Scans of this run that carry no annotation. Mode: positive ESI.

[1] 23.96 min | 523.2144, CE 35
Mass | norm. int.
--- | ---
183.003 | 1.00
165.035 | 0.15
361.152 | 0.06
391.255 | 0.04
505.310 | 0.04
315.077 | 0.03
475.232 | 0.02
425.101 | 0.02
393.098 | 0.01
147.075 | 0.01

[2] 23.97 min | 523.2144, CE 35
Mass | norm. int.
--- | ---
183.116 | 1.00
165.046 | 0.16
184.125 | 0.06
363.050 | 0.05
465.467 | 0.02
507.206 | 0.02
184.924 | 0.02
449.247 | 0.01
345.026 | 0.01
393.366 | 0.01

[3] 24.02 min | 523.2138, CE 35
Mass | norm. int.
--- | ---
183.062 | 1.00
164.955 | 0.13
391.253 | 0.09
505.222 | 0.05
361.159 | 0.04
315.253 | 0.03
393.314 | 0.01
314.344 | 0.01

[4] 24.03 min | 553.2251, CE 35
Mass | norm. int.
--- | ---
183.095 | 1.00
164.937 | 0.14
435.123 | 0.03
535.253 | 0.03
419.235 | 0.02
479.797 | 0.01
509.356 | 0.01
389.165 | 0.01
327.043 | 0.01
488.327 | 0.01

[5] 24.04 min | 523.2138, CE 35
Mass | norm. int.
--- | ---
183.004 | 1.00
164.962 | 0.15
184.126 | 0.03
362.985 | 0.02
507.356 | 0.02
344.999 | 0.01
424.878 | 0.01
185.062 | 0.01

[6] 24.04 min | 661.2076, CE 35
Mass | norm. int.
--- | ---
643.245 | 1.00
365.089 | 0.91
642.280 | 0.72
321.211 | 0.61
528.648 | 0.60
336.663 | 0.59
255.261 | 0.51
594.968 | 0.47
320.053 | 0.42
470.806 | 0.39

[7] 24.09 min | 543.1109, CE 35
Mass | norm. int.
--- | ---
337.094 | 1.00
413.116 | 0.72
412.311 | 0.16
336.261 | 0.12
309.186 | 0.11
525.220 | 0.10
319.035 | 0.06
233.066 | 0.06
524.338 | 0.02
338.168 | 0.02

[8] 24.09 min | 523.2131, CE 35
Mass | norm. int.
--- | ---
183.013 | 1.00
165.062 | 0.17
184.016 | 0.06
345.147 | 0.04
363.065 | 0.03
390.842 | 0.02
507.279 | 0.02
392.309 | 0.02
407.281 | 0.02
166.113 | 0.01

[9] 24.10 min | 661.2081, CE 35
Mass | norm. int.
--- | ---
479.144 | 1.00
406.247 | 0.98
531.249 | 0.91
499.373 | 0.90
642.935 | 0.85
423.060 | 0.81
553.239 | 0.80
561.634 | 0.64
483.266 | 0.63
345.682 | 0.59

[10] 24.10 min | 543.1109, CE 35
Mass | norm. int.
--- | ---
337.060 | 1.00
413.122 | 0.82
338.081 | 0.45
414.209 | 0.38
525.297 | 0.13
309.039 | 0.11
526.380 | 0.09
233.086 | 0.06
319.195 | 0.05
310.127 | 0.05

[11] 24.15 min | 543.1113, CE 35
Mass | norm. int.
--- | ---
337.073 | 1.00
413.115 | 0.64
412.306 | 0.14
336.234 | 0.14
309.111 | 0.12
525.278 | 0.12
233.081 | 0.07
319.054 | 0.06
524.226 | 0.02
395.092 | 0.01

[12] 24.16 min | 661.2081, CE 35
Mass | norm. int.
--- | ---
477.080 | 1.00
643.442 | 0.68
540.884 | 0.63
541.664 | 0.55
585.639 | 0.49
615.166 | 0.47
498.263 | 0.41
455.045 | 0.35
365.193 | 0.33
642.509 | 0.33

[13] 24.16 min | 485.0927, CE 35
Mass | norm. int.
--- | ---
355.143 | 1.00
356.128 | 0.19
467.203 | 0.07
337.033 | 0.03
468.234 | 0.02

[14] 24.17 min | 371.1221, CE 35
Mass | norm. int.
--- | ---
182.991 | 1.00
165.013 | 0.13
137.113 | 0.06
353.178 | 0.02
147.034 | 0.02
271.085 | 0.02
118.934 | 0.02
352.428 | 0.01
355.248 | 0.01

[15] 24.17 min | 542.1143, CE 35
Mass | norm. int.
--- | ---
336.109 | 1.00
412.150 | 0.88
337.150 | 0.52
524.211 | 0.20
413.181 | 0.18
308.037 | 0.12
309.067 | 0.06
233.079 | 0.06
335.239 | 0.06
411.074 | 0.06

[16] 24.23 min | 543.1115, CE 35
Mass | norm. int.
--- | ---
337.092 | 1.00
413.207 | 0.69
412.254 | 0.15
336.198 | 0.13
309.191 | 0.11
525.287 | 0.10
233.044 | 0.08
319.156 | 0.05
524.150 | 0.02
308.353 | 0.02

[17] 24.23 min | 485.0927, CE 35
Mass | norm. int.
--- | ---
355.141 | 1.00
356.079 | 0.15
467.202 | 0.07
337.069 | 0.03
468.283 | 0.01
201.072 | 0.01

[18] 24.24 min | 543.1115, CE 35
Mass | norm. int.
--- | ---
337.082 | 1.00
413.106 | 0.82
338.096 | 0.24
414.113 | 0.20
525.253 | 0.12
309.119 | 0.10
233.071 | 0.06
319.099 | 0.04
526.193 | 0.04
310.176 | 0.02

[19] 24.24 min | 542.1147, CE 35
Mass | norm. int.
--- | ---
412.066 | 1.00
336.010 | 0.94
337.050 | 0.64
413.169 | 0.25
524.213 | 0.19
308.024 | 0.12
309.126 | 0.07
233.126 | 0.06
232.122 | 0.05
319.209 | 0.05

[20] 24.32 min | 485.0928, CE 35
Mass | norm. int.
--- | ---
355.121 | 1.00
354.108 | 0.10
467.225 | 0.06
337.094 | 0.05
233.051 | 0.01
201.041 | 0.01
466.397 | 0.01

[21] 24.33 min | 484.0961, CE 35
Mass | norm. int.
--- | ---
354.147 | 1.00
355.241 | 0.31
466.288 | 0.09
353.255 | 0.05
335.982 | 0.03
337.103 | 0.02

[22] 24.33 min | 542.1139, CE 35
Mass | norm. int.
--- | ---
336.035 | 1.00
412.109 | 0.86
337.051 | 0.57
413.193 | 0.17
524.221 | 0.13
308.103 | 0.10
309.139 | 0.08
233.123 | 0.06
232.054 | 0.05
319.120 | 0.04

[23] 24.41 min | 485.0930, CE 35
Mass | norm. int.
--- | ---
355.142 | 1.00
354.289 | 0.13
467.217 | 0.06
337.154 | 0.04
233.069 | 0.02
201.013 | 0.01
466.374 | 0.01

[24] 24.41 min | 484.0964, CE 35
Mass | norm. int.
--- | ---
354.066 | 1.00
355.127 | 0.30
466.196 | 0.08
336.037 | 0.03
337.089 | 0.02

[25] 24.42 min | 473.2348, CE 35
Mass | norm. int.
--- | ---
265.184 | 1.00
455.239 | 0.29
294.868 | 0.29
132.970 | 0.27
340.669 | 0.17
427.156 | 0.15
258.146 | 0.14
397.435 | 0.14
258.970 | 0.09
433.706 | 0.09

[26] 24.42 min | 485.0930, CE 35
Mass | norm. int.
--- | ---
356.144 | 1.00
357.137 | 0.95
355.138 | 0.41
468.240 | 0.08
469.287 | 0.08
339.109 | 0.04
338.116 | 0.02
201.108 | 0.02
337.042 | 0.02

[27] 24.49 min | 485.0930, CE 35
Mass | norm. int.
--- | ---
355.118 | 1.00
354.326 | 0.16
467.190 | 0.08
337.114 | 0.04
233.081 | 0.01
466.191 | 0.01
201.137 | 0.01

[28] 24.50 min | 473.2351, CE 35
Mass | norm. int.
--- | ---
265.109 | 1.00
294.957 | 0.60
340.810 | 0.25
455.144 | 0.25
175.023 | 0.23
259.103 | 0.20
133.128 | 0.17
397.316 | 0.11
427.228 | 0.10
322.986 | 0.05

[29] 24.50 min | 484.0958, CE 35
Mass | norm. int.
--- | ---
354.103 | 1.00
355.213 | 0.31
466.295 | 0.10
336.164 | 0.03
337.114 | 0.01

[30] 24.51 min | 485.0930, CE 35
Mass | norm. int.
--- | ---
356.150 | 1.00
357.135 | 0.86
355.169 | 0.46
468.235 | 0.10
469.230 | 0.07
339.079 | 0.03
338.157 | 0.03
337.278 | 0.02
201.056 | 0.01

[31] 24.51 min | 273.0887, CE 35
Mass | norm. int.
--- | ---
140.964 | 1.00

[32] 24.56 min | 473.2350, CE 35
Mass | norm. int.
--- | ---
265.209 | 1.00
295.165 | 0.22
133.064 | 0.17
340.968 | 0.12
455.428 | 0.09
175.049 | 0.07
208.864 | 0.07
259.117 | 0.07
427.175 | 0.06
454.164 | 0.05

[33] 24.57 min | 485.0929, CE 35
Mass | norm. int.
--- | ---
357.111 | 1.00
356.143 | 0.94
355.163 | 0.43
468.157 | 0.09
469.209 | 0.08
339.125 | 0.05
338.106 | 0.02
337.091 | 0.02
201.044 | 0.01
233.066 | 0.01

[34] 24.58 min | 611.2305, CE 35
Mass | norm. int.
--- | ---
267.099 | 1.00
531.004 | 0.75
477.198 | 0.65
471.215 | 0.57
593.382 | 0.51
545.113 | 0.49
592.238 | 0.36
443.470 | 0.33
344.983 | 0.31
462.398 | 0.30

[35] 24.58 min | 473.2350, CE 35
Mass | norm. int.
--- | ---
265.129 | 1.00
266.236 | 0.27
259.058 | 0.24
175.173 | 0.22
340.984 | 0.19
294.915 | 0.18
427.366 | 0.17
134.018 | 0.13
295.805 | 0.11
282.260 | 0.10

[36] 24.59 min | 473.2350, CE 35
Mass | norm. int.
--- | ---
312.934 | 1.00
295.064 | 0.51
247.163 | 0.42
361.259 | 0.42
312.306 | 0.39
457.253 | 0.36
342.128 | 0.33
264.963 | 0.31
265.887 | 0.29
325.064 | 0.21

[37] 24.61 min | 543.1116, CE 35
Mass | norm. int.
--- | ---
337.083 | 1.00
413.168 | 0.69
412.238 | 0.14
309.045 | 0.12
525.275 | 0.10
336.109 | 0.09
233.153 | 0.06
319.069 | 0.06
524.475 | 0.03
338.166 | 0.01

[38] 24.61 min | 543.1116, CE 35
Mass | norm. int.
--- | ---
337.061 | 1.00
413.066 | 0.84
338.058 | 0.22
414.088 | 0.19
525.250 | 0.10
309.104 | 0.09
233.042 | 0.06
319.164 | 0.04
526.338 | 0.04
310.132 | 0.03

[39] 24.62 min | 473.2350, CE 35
Mass | norm. int.
--- | ---
265.092 | 1.00
266.139 | 0.30
295.125 | 0.27
258.731 | 0.27
456.249 | 0.14
340.684 | 0.13
134.179 | 0.12
455.427 | 0.10
240.838 | 0.09
438.338 | 0.09

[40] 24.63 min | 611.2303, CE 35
Mass | norm. int.
--- | ---
459.151 | 1.00
593.235 | 0.96
544.743 | 0.80
594.347 | 0.74
471.189 | 0.70
477.226 | 0.67
449.244 | 0.66
267.090 | 0.59
291.283 | 0.56
320.991 | 0.51

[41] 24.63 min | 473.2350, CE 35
Mass | norm. int.
--- | ---
247.094 | 1.00
295.000 | 0.63
266.102 | 0.58
361.445 | 0.46
312.843 | 0.42
457.258 | 0.38
296.096 | 0.17
341.317 | 0.15
342.877 | 0.14
341.971 | 0.14

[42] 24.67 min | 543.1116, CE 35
Mass | norm. int.
--- | ---
337.059 | 1.00
413.146 | 0.69
336.282 | 0.16
309.014 | 0.13
412.293 | 0.12
525.309 | 0.12
232.987 | 0.06
319.114 | 0.05
395.176 | 0.02
467.089 | 0.02

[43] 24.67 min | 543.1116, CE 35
Mass | norm. int.
--- | ---
337.072 | 1.00
413.104 | 0.86
338.083 | 0.24
414.113 | 0.19
525.282 | 0.13
309.091 | 0.10
233.178 | 0.05
526.305 | 0.04
319.141 | 0.04
310.177 | 0.02

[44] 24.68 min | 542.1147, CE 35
Mass | norm. int.
--- | ---
336.021 | 1.00
412.140 | 0.86
337.155 | 0.64
413.205 | 0.24
524.294 | 0.19
308.032 | 0.13
411.183 | 0.09
309.162 | 0.08
233.107 | 0.08
319.182 | 0.05

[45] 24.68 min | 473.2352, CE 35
Mass | norm. int.
--- | ---
265.049 | 1.00
295.065 | 0.55
456.287 | 0.36
266.154 | 0.27
134.039 | 0.19
295.992 | 0.14
342.183 | 0.12
428.255 | 0.09
451.346 | 0.09
263.850 | 0.09

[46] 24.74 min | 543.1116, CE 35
Mass | norm. int.
--- | ---
337.095 | 1.00
413.113 | 0.72
412.276 | 0.18
336.359 | 0.16
309.075 | 0.12
525.258 | 0.11
233.119 | 0.07
319.196 | 0.05
524.244 | 0.02
395.299 | 0.01

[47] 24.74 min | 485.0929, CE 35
Mass | norm. int.
--- | ---
355.129 | 1.00
356.129 | 0.17
467.229 | 0.06
337.068 | 0.03
468.294 | 0.02

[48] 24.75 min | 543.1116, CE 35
Mass | norm. int.
--- | ---
337.026 | 1.00
413.123 | 0.89
338.058 | 0.27
414.105 | 0.20
525.229 | 0.12
309.114 | 0.10
233.080 | 0.05
319.097 | 0.05
526.233 | 0.05
310.226 | 0.03

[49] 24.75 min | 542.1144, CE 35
Mass | norm. int.
--- | ---
336.061 | 1.00
412.123 | 0.85
337.152 | 0.61
413.136 | 0.23
524.251 | 0.19
308.125 | 0.14
411.299 | 0.12
309.123 | 0.09
233.129 | 0.07
319.148 | 0.05

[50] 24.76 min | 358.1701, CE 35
Mass | norm. int.
--- | ---
294.993 | 1.00
340.366 | 0.60
341.075 | 0.25
258.998 | 0.24
208.871 | 0.11
339.107 | 0.09
115.009 | 0.08
178.893 | 0.04
150.116 | 0.03
262.017 | 0.03

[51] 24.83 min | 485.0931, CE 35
Mass | norm. int.
--- | ---
355.135 | 1.00
354.306 | 0.14
467.180 | 0.07
337.167 | 0.03
201.072 | 0.01

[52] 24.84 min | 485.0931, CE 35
Mass | norm. int.
--- | ---
355.107 | 1.00
356.092 | 0.17
467.194 | 0.07
337.085 | 0.03
468.305 | 0.02

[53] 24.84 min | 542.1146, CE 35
Mass | norm. int.
--- | ---
412.043 | 1.00
336.051 | 0.99
337.134 | 0.67
413.026 | 0.23
524.181 | 0.17
308.048 | 0.10
309.060 | 0.09
319.092 | 0.07
233.106 | 0.06
232.128 | 0.04

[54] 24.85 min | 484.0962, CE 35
Mass | norm. int.
--- | ---
354.096 | 1.00
355.139 | 0.28
466.202 | 0.09
336.052 | 0.03
337.083 | 0.02
307.217 | 0.01

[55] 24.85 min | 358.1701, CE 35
Mass | norm. int.
--- | ---
294.923 | 1.00
258.768 | 0.42
208.816 | 0.21
294.157 | 0.15
341.176 | 0.15
114.977 | 0.08
339.168 | 0.06
226.127 | 0.04
150.053 | 0.03
339.789 | 0.03

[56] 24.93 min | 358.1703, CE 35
Mass | norm. int.
--- | ---
294.872 | 1.00
340.888 | 0.37
258.872 | 0.26
208.853 | 0.12
258.237 | 0.10
340.012 | 0.10
114.922 | 0.07
226.076 | 0.03
178.902 | 0.03
162.911 | 0.02

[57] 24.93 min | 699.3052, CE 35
Mass | norm. int.
--- | ---
567.227 | 1.00
435.052 | 0.54
681.278 | 0.47
477.391 | 0.46
609.229 | 0.41
547.316 | 0.36
440.706 | 0.32
501.162 | 0.22
551.412 | 0.18
363.368 | 0.17

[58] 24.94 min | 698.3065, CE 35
Mass | norm. int.
--- | ---
679.565 | 1.00
494.154 | 0.66
632.315 | 0.51
319.273 | 0.33
349.310 | 0.33
616.258 | 0.31
521.402 | 0.23
652.389 | 0.23
357.168 | 0.18
510.246 | 0.18

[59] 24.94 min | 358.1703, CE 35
Mass | norm. int.
--- | ---
294.871 | 1.00
340.754 | 0.40
258.817 | 0.31
208.823 | 0.11
296.027 | 0.10
114.986 | 0.07
341.924 | 0.04
339.790 | 0.03
258.087 | 0.03
259.932 | 0.03

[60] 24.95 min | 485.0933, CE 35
Mass | norm. int.
--- | ---
355.118 | 1.00
354.328 | 0.13
467.293 | 0.07
337.056 | 0.04
200.995 | 0.01
466.391 | 0.01

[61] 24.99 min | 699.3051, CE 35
Mass | norm. int.
--- | ---
435.420 | 1.00
567.275 | 0.85
681.517 | 0.39
682.287 | 0.38
359.199 | 0.23
549.451 | 0.12
363.111 | 0.09
609.420 | 0.08
537.258 | 0.08
645.178 | 0.08

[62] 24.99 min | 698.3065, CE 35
Mass | norm. int.
--- | ---
566.437 | 1.00
219.395 | 0.94
535.992 | 0.50

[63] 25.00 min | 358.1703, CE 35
Mass | norm. int.
--- | ---
294.915 | 1.00
340.824 | 0.39
258.809 | 0.37
340.200 | 0.13
208.795 | 0.13
295.914 | 0.12
115.013 | 0.09
294.017 | 0.08
341.903 | 0.04
259.869 | 0.04

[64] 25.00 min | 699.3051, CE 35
Mass | norm. int.
--- | ---
530.235 | 1.00
360.206 | 0.42
567.246 | 0.03
271.273 | 0.01
478.434 | 0.01
435.203 | 0.01

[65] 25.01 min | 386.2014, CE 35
Mass | norm. int.
--- | ---
294.995 | 1.00
258.917 | 0.50
178.014 | 0.25
258.263 | 0.23
266.107 | 0.19
115.065 | 0.19
366.339 | 0.18
240.824 | 0.14
368.141 | 0.13
277.044 | 0.09

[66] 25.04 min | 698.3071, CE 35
Mass | norm. int.
--- | ---
477.454 | 1.00
598.726 | 0.33

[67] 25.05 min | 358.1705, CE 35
Mass | norm. int.
--- | ---
294.971 | 1.00
340.884 | 0.44
258.893 | 0.31
294.284 | 0.17
208.862 | 0.13
296.070 | 0.12
258.233 | 0.09
340.276 | 0.09
114.968 | 0.08
259.926 | 0.04

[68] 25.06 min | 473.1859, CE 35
Mass | norm. int.
--- | ---
265.140 | 1.00
295.016 | 0.24
368.415 | 0.16
340.678 | 0.15
426.466 | 0.12
259.004 | 0.11
133.161 | 0.09
208.810 | 0.07
240.865 | 0.07
427.298 | 0.06

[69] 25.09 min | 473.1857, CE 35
Mass | norm. int.
--- | ---
265.109 | 1.00
368.294 | 0.43
294.950 | 0.34
340.887 | 0.21
427.280 | 0.18
133.083 | 0.15
408.906 | 0.11
175.148 | 0.09
208.919 | 0.08
360.937 | 0.06

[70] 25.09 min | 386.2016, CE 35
Mass | norm. int.
--- | ---
295.046 | 1.00
258.794 | 0.80
367.430 | 0.59
366.120 | 0.37
215.195 | 0.26
368.407 | 0.25
240.953 | 0.24
114.898 | 0.23
277.026 | 0.21
208.924 | 0.21

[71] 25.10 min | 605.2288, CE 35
Mass | norm. int.
--- | ---
435.058 | 1.00
396.723 | 0.53
265.018 | 0.45
340.905 | 0.34
527.269 | 0.29
586.246 | 0.28
568.545 | 0.23
367.414 | 0.22
413.308 | 0.20
397.376 | 0.20

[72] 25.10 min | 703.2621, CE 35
Mass | norm. int.
--- | ---
362.942 | 1.00
531.244 | 0.79
532.408 | 0.65
570.562 | 0.47
555.096 | 0.29
437.458 | 0.28
612.368 | 0.23
296.310 | 0.22
393.322 | 0.21
361.347 | 0.19

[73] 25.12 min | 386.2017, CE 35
Mass | norm. int.
--- | ---
294.952 | 1.00
366.168 | 0.16
367.288 | 0.14
324.068 | 0.12
265.217 | 0.11
115.100 | 0.11
368.240 | 0.11
254.055 | 0.10
196.945 | 0.10
178.218 | 0.09

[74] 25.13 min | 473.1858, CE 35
Mass | norm. int.
--- | ---
265.019 | 1.00
294.973 | 0.43
340.875 | 0.26
368.314 | 0.20
175.074 | 0.12
133.118 | 0.10
263.067 | 0.10
229.147 | 0.09
399.426 | 0.09
259.201 | 0.09

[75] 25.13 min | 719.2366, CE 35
Mass | norm. int.
--- | ---
379.224 | 1.00
395.054 | 0.68
541.406 | 0.47
701.129 | 0.34
588.153 | 0.30
589.606 | 0.30
586.561 | 0.29
700.272 | 0.22
587.284 | 0.19
529.624 | 0.13

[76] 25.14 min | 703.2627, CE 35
Mass | norm. int.
--- | ---
532.610 | 1.00
685.411 | 0.31
537.580 | 0.20
531.584 | 0.19
573.278 | 0.17
550.503 | 0.13
437.159 | 0.12
315.245 | 0.09
558.331 | 0.08
541.186 | 0.08

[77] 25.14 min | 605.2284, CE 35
Mass | norm. int.
--- | ---
345.144 | 1.00
558.822 | 0.70
562.349 | 0.64
587.101 | 0.57
569.188 | 0.51
395.055 | 0.43
500.819 | 0.42
281.175 | 0.23
374.166 | 0.16
457.477 | 0.16

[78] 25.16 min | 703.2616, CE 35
Mass | norm. int.
--- | ---
532.724 | 1.00
555.010 | 1.00
532.048 | 0.90
570.366 | 0.85
480.358 | 0.81
425.430 | 0.69
362.160 | 0.62
364.188 | 0.35
659.466 | 0.35
573.379 | 0.31

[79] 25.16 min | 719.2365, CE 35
Mass | norm. int.
--- | ---
379.305 | 1.00
338.242 | 0.46
587.274 | 0.45
701.270 | 0.41
628.426 | 0.36
264.150 | 0.34
693.141 | 0.32
396.370 | 0.31
428.189 | 0.30
364.916 | 0.25

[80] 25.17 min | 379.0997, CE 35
Mass | norm. int.
--- | ---
247.112 | 1.00
333.364 | 0.22
361.320 | 0.20
332.763 | 0.17
231.095 | 0.15
369.776 | 0.12
321.109 | 0.09
149.046 | 0.09
369.161 | 0.09
305.175 | 0.08

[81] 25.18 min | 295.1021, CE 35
Mass | norm. int.
--- | ---
276.987 | 1.00
258.999 | 0.87
114.965 | 0.76
144.940 | 0.50
241.130 | 0.43
132.986 | 0.41
97.009 | 0.38
174.954 | 0.18
205.012 | 0.17
249.199 | 0.16

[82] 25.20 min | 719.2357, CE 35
Mass | norm. int.
--- | ---
695.666 | 1.00
701.685 | 0.90
395.045 | 0.79
614.768 | 0.66
700.935 | 0.61
477.445 | 0.55
396.319 | 0.49
392.789 | 0.40
365.444 | 0.38
672.993 | 0.27

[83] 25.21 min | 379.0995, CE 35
Mass | norm. int.
--- | ---
247.120 | 1.00
361.286 | 0.41
231.062 | 0.34
265.018 | 0.31
333.323 | 0.25
314.194 | 0.20
369.185 | 0.18
343.132 | 0.13
249.178 | 0.12
149.079 | 0.10

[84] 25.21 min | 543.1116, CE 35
Mass | norm. int.
--- | ---
336.995 | 1.00
413.165 | 0.66
525.318 | 0.08
309.195 | 0.08
412.228 | 0.07
232.979 | 0.06
319.047 | 0.05
395.236 | 0.02
524.529 | 0.01
338.051 | 0.01

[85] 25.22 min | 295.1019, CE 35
Mass | norm. int.
--- | ---
259.113 | 1.00
277.027 | 0.93
115.002 | 0.81
241.026 | 0.46
132.975 | 0.43
145.004 | 0.39
96.996 | 0.34
249.086 | 0.32
205.061 | 0.17
165.147 | 0.17

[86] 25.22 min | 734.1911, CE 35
Mass | norm. int.
--- | ---
393.974 | 1.00
364.141 | 0.55
526.199 | 0.53
602.155 | 0.13
398.992 | 0.11
601.172 | 0.06
641.614 | 0.06
715.372 | 0.05
450.066 | 0.05
417.862 | 0.05

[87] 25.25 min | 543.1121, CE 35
Mass | norm. int.
--- | ---
337.004 | 1.00
413.140 | 0.61
412.304 | 0.14
309.074 | 0.11
525.243 | 0.09
232.991 | 0.06
319.097 | 0.05
395.220 | 0.03
524.570 | 0.02
308.253 | 0.02

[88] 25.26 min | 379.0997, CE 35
Mass | norm. int.
--- | ---
247.097 | 1.00
361.267 | 0.71
333.386 | 0.37
149.155 | 0.34
231.098 | 0.24
314.290 | 0.22
265.037 | 0.20
313.358 | 0.17
181.159 | 0.16
343.247 | 0.15

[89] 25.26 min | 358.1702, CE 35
Mass | norm. int.
--- | ---
294.275 | 1.00
296.013 | 0.34
341.881 | 0.34
295.151 | 0.32
340.804 | 0.28
271.312 | 0.24
259.857 | 0.14
258.734 | 0.12
337.273 | 0.11
316.209 | 0.10

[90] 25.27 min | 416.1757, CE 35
Mass | norm. int.
--- | ---
339.006 | 1.00
320.906 | 0.49
338.292 | 0.19
320.281 | 0.13
398.900 | 0.09
162.941 | 0.07
222.781 | 0.04
302.904 | 0.04
356.287 | 0.02
397.272 | 0.02

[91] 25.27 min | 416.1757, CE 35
Mass | norm. int.
--- | ---
338.915 | 1.00
320.869 | 0.52
339.919 | 0.13
399.180 | 0.07
321.827 | 0.06
338.067 | 0.06
320.010 | 0.04
162.892 | 0.04
302.858 | 0.03
353.094 | 0.02

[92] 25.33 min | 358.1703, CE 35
Mass | norm. int.
--- | ---
294.879 | 1.00
340.782 | 0.49
258.914 | 0.28
208.797 | 0.12
340.124 | 0.09
114.874 | 0.07
258.210 | 0.06
226.021 | 0.03
178.804 | 0.02
240.877 | 0.02

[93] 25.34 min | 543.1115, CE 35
Mass | norm. int.
--- | ---
337.102 | 1.00
413.145 | 0.72
309.109 | 0.13
525.324 | 0.10
412.267 | 0.10
336.236 | 0.08
319.160 | 0.05
233.105 | 0.05
338.145 | 0.01
395.098 | 0.01

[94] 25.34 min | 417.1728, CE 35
Mass | norm. int.
--- | ---
339.024 | 1.00
320.916 | 0.58
338.402 | 0.30
399.019 | 0.11
398.341 | 0.10
339.965 | 0.10
162.971 | 0.06
322.078 | 0.05
302.966 | 0.04
320.086 | 0.04

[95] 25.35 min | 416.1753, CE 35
Mass | norm. int.
--- | ---
339.068 | 1.00
320.897 | 0.62
338.313 | 0.19
320.151 | 0.09
302.897 | 0.06
162.904 | 0.04
397.219 | 0.03
222.773 | 0.02
144.997 | 0.02
352.888 | 0.02

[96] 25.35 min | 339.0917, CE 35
Mass | norm. int.
--- | ---
321.210 | 1.00
162.972 | 0.22
303.212 | 0.16
298.068 | 0.08
176.900 | 0.06
277.211 | 0.05
247.085 | 0.05
219.138 | 0.05
263.231 | 0.04
159.082 | 0.04

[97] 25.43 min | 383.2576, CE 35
Mass | norm. int.
--- | ---
307.223 | 1.00
365.381 | 0.22
131.062 | 0.22
235.076 | 0.06
113.138 | 0.05
311.257 | 0.01

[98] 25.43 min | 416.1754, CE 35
Mass | norm. int.
--- | ---
339.070 | 1.00
320.821 | 0.61
338.380 | 0.20
398.756 | 0.09
162.988 | 0.06
302.844 | 0.04
398.084 | 0.04
222.784 | 0.02
397.130 | 0.02
284.977 | 0.02

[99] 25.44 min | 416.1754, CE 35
Mass | norm. int.
--- | ---
338.927 | 1.00
320.875 | 0.52
398.691 | 0.13
340.003 | 0.12
338.177 | 0.10
321.971 | 0.07
162.897 | 0.05
320.044 | 0.05
169.067 | 0.04
302.973 | 0.04

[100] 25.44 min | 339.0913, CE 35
Mass | norm. int.
--- | ---
320.992 | 1.00
162.867 | 0.18
303.036 | 0.12
209.027 | 0.10
177.188 | 0.08
297.955 | 0.06
263.129 | 0.05
145.050 | 0.05
159.024 | 0.05
219.073 | 0.05

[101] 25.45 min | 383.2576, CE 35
Mass | norm. int.
--- | ---
307.229 | 1.00
308.263 | 0.49
131.069 | 0.28
365.306 | 0.19
366.329 | 0.15
113.089 | 0.07
235.162 | 0.06
132.152 | 0.04
236.124 | 0.02
311.255 | 0.02

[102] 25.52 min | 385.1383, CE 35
Mass | norm. int.
--- | ---
367.203 | 1.00
265.036 | 0.72
349.298 | 0.22
308.283 | 0.20
223.026 | 0.11
205.093 | 0.11
247.068 | 0.11
219.164 | 0.08
229.100 | 0.05
331.189 | 0.05

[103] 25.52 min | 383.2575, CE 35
Mass | norm. int.
--- | ---
307.189 | 1.00
365.252 | 0.22
130.990 | 0.21
235.209 | 0.07
113.001 | 0.05
308.197 | 0.01
311.308 | 0.01

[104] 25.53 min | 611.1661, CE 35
Mass | norm. int.
--- | ---
449.207 | 1.00
319.240 | 0.23
448.229 | 0.15
481.242 | 0.10
593.289 | 0.04
429.117 | 0.02
373.160 | 0.02
592.309 | 0.01
431.178 | 0.01
535.225 | 0.01

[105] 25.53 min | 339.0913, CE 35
Mass | norm. int.
--- | ---
321.018 | 1.00
302.994 | 0.18
209.076 | 0.18
219.137 | 0.17
176.991 | 0.09
144.943 | 0.07
191.871 | 0.06
159.005 | 0.04
131.073 | 0.04
247.049 | 0.04

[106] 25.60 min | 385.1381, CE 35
Mass | norm. int.
--- | ---
367.242 | 1.00
265.093 | 0.61
349.257 | 0.19
205.135 | 0.11
223.119 | 0.10
247.160 | 0.09
308.261 | 0.08
219.153 | 0.06
229.148 | 0.04
331.252 | 0.04

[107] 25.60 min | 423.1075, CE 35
Mass | norm. int.
--- | ---
260.983 | 1.00
170.944 | 0.32
405.189 | 0.10
387.187 | 0.03
303.053 | 0.02

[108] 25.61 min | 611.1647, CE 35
Mass | norm. int.
--- | ---
449.200 | 1.00
319.202 | 0.30
448.409 | 0.17
481.205 | 0.08
593.323 | 0.03
318.085 | 0.03
373.155 | 0.02
480.463 | 0.02
535.260 | 0.01
477.502 | 0.01

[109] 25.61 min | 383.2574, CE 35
Mass | norm. int.
--- | ---
307.245 | 1.00
365.288 | 0.25
131.133 | 0.22
235.144 | 0.07
113.019 | 0.05
306.354 | 0.04
347.309 | 0.01
311.244 | 0.01
308.322 | 0.01

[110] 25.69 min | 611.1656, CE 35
Mass | norm. int.
--- | ---
449.211 | 1.00
319.118 | 0.27
448.170 | 0.12
481.187 | 0.07
593.269 | 0.05
480.542 | 0.02
535.302 | 0.02
477.342 | 0.02
318.083 | 0.01
373.196 | 0.01

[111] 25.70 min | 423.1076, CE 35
Mass | norm. int.
--- | ---
261.002 | 1.00
262.090 | 0.27
170.948 | 0.27
405.134 | 0.12
171.994 | 0.07
387.142 | 0.04
406.152 | 0.04
303.045 | 0.03
388.137 | 0.02
242.739 | 0.01

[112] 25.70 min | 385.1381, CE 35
Mass | norm. int.
--- | ---
367.207 | 1.00
265.136 | 0.68
308.271 | 0.22
349.095 | 0.22
223.047 | 0.11
205.082 | 0.11
247.138 | 0.09
219.154 | 0.06
131.031 | 0.06
229.098 | 0.05

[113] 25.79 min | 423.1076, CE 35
Mass | norm. int.
--- | ---
261.013 | 1.00
171.016 | 0.35
405.270 | 0.09
387.194 | 0.04
303.089 | 0.02

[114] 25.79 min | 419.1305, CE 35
Mass | norm. int.
--- | ---
375.315 | 1.00
401.205 | 0.49
357.127 | 0.41
333.146 | 0.30
171.114 | 0.25
153.104 | 0.15
339.157 | 0.10
135.040 | 0.06
374.345 | 0.05
137.081 | 0.02

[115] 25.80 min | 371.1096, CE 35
Mass | norm. int.
--- | ---
208.973 | 1.00
353.121 | 0.08
163.081 | 0.07
191.003 | 0.07
352.189 | 0.03
355.223 | 0.02
343.738 | 0.02
215.151 | 0.01
325.367 | 0.01
335.200 | 0.01

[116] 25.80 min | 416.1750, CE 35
Mass | norm. int.
--- | ---
339.064 | 1.00
320.974 | 0.75
338.419 | 0.40
398.446 | 0.15
320.366 | 0.15
397.422 | 0.09
162.921 | 0.09
208.960 | 0.07
251.151 | 0.06
407.195 | 0.06

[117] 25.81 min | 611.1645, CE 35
Mass | norm. int.
--- | ---
449.197 | 1.00
319.029 | 0.26
450.222 | 0.15
481.051 | 0.09
320.191 | 0.03
593.205 | 0.03
535.209 | 0.02
482.193 | 0.01
214.955 | 0.01
477.203 | 0.01

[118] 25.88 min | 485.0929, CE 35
Mass | norm. int.
--- | ---
355.120 | 1.00
354.301 | 0.16
467.182 | 0.08
337.083 | 0.05
201.010 | 0.01
233.000 | 0.01

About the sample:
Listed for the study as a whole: Petroselinum crispum, blank sample
MS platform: LTQ-FT (Thermo Fisher Scientific)
Sample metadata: cultivar: Paramount; organism: Petroselinum crispum; tissue: root
Title: LC-MS analysis of parsley
